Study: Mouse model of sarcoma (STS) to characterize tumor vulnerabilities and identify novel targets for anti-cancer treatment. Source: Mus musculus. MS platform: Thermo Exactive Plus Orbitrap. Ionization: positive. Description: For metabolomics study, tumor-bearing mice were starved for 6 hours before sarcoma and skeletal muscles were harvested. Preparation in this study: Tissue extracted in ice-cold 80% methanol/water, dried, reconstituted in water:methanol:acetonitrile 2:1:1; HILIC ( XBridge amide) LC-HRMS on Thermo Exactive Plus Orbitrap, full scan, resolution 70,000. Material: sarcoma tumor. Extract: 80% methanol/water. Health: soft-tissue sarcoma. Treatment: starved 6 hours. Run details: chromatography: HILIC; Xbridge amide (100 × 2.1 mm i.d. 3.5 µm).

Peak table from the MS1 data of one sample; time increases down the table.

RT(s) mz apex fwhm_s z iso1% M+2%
487 761.588 6.3e4 17 1 35 -
487 299.127 6.3e4 30 - - -
487 718.040 6.0e4 5 - - -
487 163.060 5.9e4 6 - - -
487 335.064 5.0e4 7 - - -
487 161.980 4.7e4 9 - - -
487 203.007 4.7e4 18 - - -
487 305.028 4.5e4 7 - - -
487 342.140 4.4e4 5 - - -
487 126.066 4.0e4 9 - - -
487 128.043 3.0e4 11 - - -
487 198.986 2.7e4 15 - - -
487 111.044 2.3e4 10 - - -
489 132.082 2.1e5 16 - - -
489 365.106 8.7e4 7 - - -
489 218.125 5.2e4 6 - - -
489 190.082 4.5e4 5 - - -
489 278.154 3.8e4 6 - - -
489 288.130 3.7e4 4 - - -
489 222.001 3.5e4 17 - - -
489 102.066 3.1e4 21 - - -
489 206.139 2.9e4 11 - - -
489 206.066 2.7e4 18 - - -
490 249.156 9.3e4 10 - - -
490 247.094 8.5e4 9 - - -
490 213.124 8.3e4 6 - - -
490 132.084 7.7e4 14 - - -
490 347.075 5.5e4 12 - - -
490 118.098 4.3e4 7 - - -
490 246.109 3.9e4 5 - - -
490 132.095 3.2e4 10 - - -
490 221.020 3.0e4 12 - - -
490 185.990 2.9e4 16 - - -
490 298.097 2.9e4 7 - - -
490 128.018 2.8e4 17 - - -
490 91.058 2.7e4 11 - - -
490 246.145 2.6e4 5 - - -
490 309.095 2.5e4 11 - - -
491 263.061 3.7e5 6 - - -
491 279.039 2.7e5 6 - - -
491 174.088 2.0e5 16 - - -
491 244.067 1.8e5 6 - - -
491 243.074 1.7e5 16 - - -
491 132.073 1.7e5 11 - - -
491 84.081 1.5e5 25 - - -
491 190.119 1.3e5 5 - - -
491 132.066 1.1e5 7 - - -
491 325.093 9.7e4 11 - - -
491 219.018 6.6e4 5 - - -
491 301.017 5.9e4 6 - - -
491 237.028 4.8e4 6 - - -
491 532.121 4.6e4 11 - - -
491 189.087 4.5e4 12 - - -
491 316.995 4.4e4 5 - - -
491 273.120 4.2e4 9 - - -
491 89.079 4.0e4 14 - - -
491 367.198 4.0e4 5 - - -
491 370.118 3.8e4 5 - - -
491 240.096 3.1e4 5 - - -
491 175.119 2.9e4 11 - - -
491 145.097 2.7e4 11 - - -
491 157.061 2.7e4 12 - - -
491 344.060 2.6e4 5 - - -
491 132.027 2.5e4 9 - - -
491 111.067 2.2e4 9 - - -
492 198.097 4.7e5 6 1 10 6
492 531.137 1.4e5 10 - - -
492 260.045 8.2e4 6 - - -
492 195.121 6.5e4 16 - - -
492 286.140 6.3e4 10 - - -
492 343.161 5.6e4 7 - - -
492 171.090 5.2e4 12 - - -
492 219.026 4.3e4 5 - - -
492 180.087 4.1e4 9 - - -
492 187.000 3.5e4 20 - - -
492 170.085 3.4e4 9 - - -
492 157.097 3.3e4 11 - - -
492 172.097 2.7e4 10 - - -
492 283.149 2.6e4 16 - - -
492 134.083 2.4e4 9 - - -
492 331.002 2.0e4 14 - - -
493 412.185 4.4e5 6 1 16 -
493 125.000 3.2e5 14 - - -
493 86.096 2.9e5 12 - - -
493 185.071 2.8e5 16 - - -
493 288.203 2.7e5 10 1 12 -
493 213.098 2.0e5 6 - - -
493 95.060 1.0e5 11 - - -
493 93.045 8.4e4 11 - - -
493 310.177 8.0e4 9 - - -
493 134.118 7.3e4 11 - - -
493 125.107 7.2e4 28 - - -
493 122.081 6.8e4 12 - - -
493 156.084 6.7e4 12 - - -
493 441.176 6.6e4 11 - - -
493 142.134 5.2e4 12 - - -
493 140.068 5.1e4 14 - - -
493 156.082 4.8e4 10 - - -
493 302.135 3.9e4 5 - - -
493 132.086 3.5e4 9 - - -
493 224.103 3.4e4 5 - - -
493 158.081 3.1e4 13 - - -
493 468.222 2.9e4 6 - - -
493 178.036 2.7e4 11 - - -
493 359.157 2.6e4 4 - - -
493 118.090 2.2e4 11 - - -
495 266.124 3.0e5 7 1 10 -
495 482.238 1.7e5 9 - - -
495 141.084 1.4e5 7 - - -
495 117.102 9.6e4 11 - - -
495 90.091 5.6e4 14 - - -
495 88.022 2.9e4 12 - - -
495 165.114 2.5e4 15 - - -
496 184.067 4.5e5 14 - - -
496 270.101 4.1e5 6 1 12 -
496 252.108 1.2e5 6 - - -
496 154.045 4.5e4 14 - - -
496 143.038 4.1e4 15 - - -
496 102.968 4.0e4 20 - - -
496 574.320 4.0e4 5 - - -
496 331.112 3.8e4 5 - - -
496 365.174 3.7e4 6 - - -
496 257.125 3.6e4 6 - - -
496 284.074 3.4e4 6 - - -
496 284.136 2.9e4 5 - - -
496 180.979 2.6e4 11 - - -
496 144.066 2.5e4 8 - - -
496 97.040 2.4e4 14 - - -
496 147.064 2.4e4 10 - - -
496 249.064 2.4e4 9 - - -
496 230.140 2.3e4 7 - - -
496 354.285 2.2e4 18 - - -
496 183.062 2.2e4 12 - - -
497 222.029 4.0e5 12 1 9 8
497 309.130 3.9e5 6 1 14 -
497 262.051 1.9e5 10 - - -
497 149.024 1.8e5 34 1 8 -
497 152.047 1.5e5 16 - - -
497 144.033 1.4e5 16 - - -
497 349.100 1.4e5 12 - - -
497 259.104 1.3e5 8 - - -
497 143.036 1.3e5 18 - - -
497 178.059 1.2e5 12 1 17 -
497 204.087 1.1e5 8 - - -
497 167.049 1.1e5 28 - - -
497 170.072 1.0e5 28 - - -
497 282.041 7.0e4 11 - - -
497 97.991 6.3e4 9 - - -
497 146.982 5.4e4 10 - - -
497 238.093 5.4e4 6 - - -
497 228.038 5.2e4 6 - - -
497 179.991 5.0e4 18 - - -
497 104.992 5.0e4 9 - - -
497 327.009 5.0e4 20 - - -
497 100.024 4.8e4 10 - - -
497 142.948 4.5e4 12 - - -
497 329.005 4.2e4 18 - - -
497 195.968 4.2e4 6 - - -
497 138.055 3.9e4 8 - - -
497 389.121 3.8e4 9 - - -
497 304.032 3.8e4 10 - - -
497 126.055 3.8e4 9 - - -
497 172.152 3.7e4 9 - - -
497 278.695 3.6e4 8 - - -
497 145.076 3.5e4 14 - - -
497 338.183 3.4e4 5 - - -
497 119.019 3.4e4 6 - - -
497 329.158 3.3e4 10 - - -
497 326.014 3.2e4 5 - - -
497 301.151 3.1e4 6 - - -
497 399.347 3.1e4 15 - - -
497 166.055 2.9e4 11 - - -
497 155.974 2.8e4 14 - - -
497 151.097 2.8e4 12 - - -
497 253.130 2.7e4 12 - - -
497 286.087 2.7e4 7 - - -
497 205.126 2.5e4 17 - - -
497 149.056 2.4e4 5 - - -
497 136.076 2.1e4 9 - - -
497 103.006 2.1e4 12 - - -
497 208.170 2.1e4 11 - - -
497 357.153 2.1e4 8 - - -
498 351.159 3.6e5 9 - - -
498 184.084 3.6e5 10 - - -
498 158.013 3.0e5 17 - - -
498 243.176 2.5e5 12 - - -
498 184.090 2.0e5 11 - - -
498 127.098 1.8e5 16 - - -
498 116.986 1.8e5 17 - - -
498 120.102 1.6e5 9 - - -
498 304.162 1.4e5 5 - - -
498 199.181 1.3e5 68 - - -
498 83.060 1.2e5 12 - - -
498 128.071 1.1e5 20 - - -
498 131.118 1.0e5 16 - - -
498 435.161 9.5e4 5 - - -
498 184.100 8.5e4 10 - - -
498 127.123 7.8e4 21 - - -
498 266.064 7.6e4 11 - - -
498 116.082 6.5e4 7 - - -
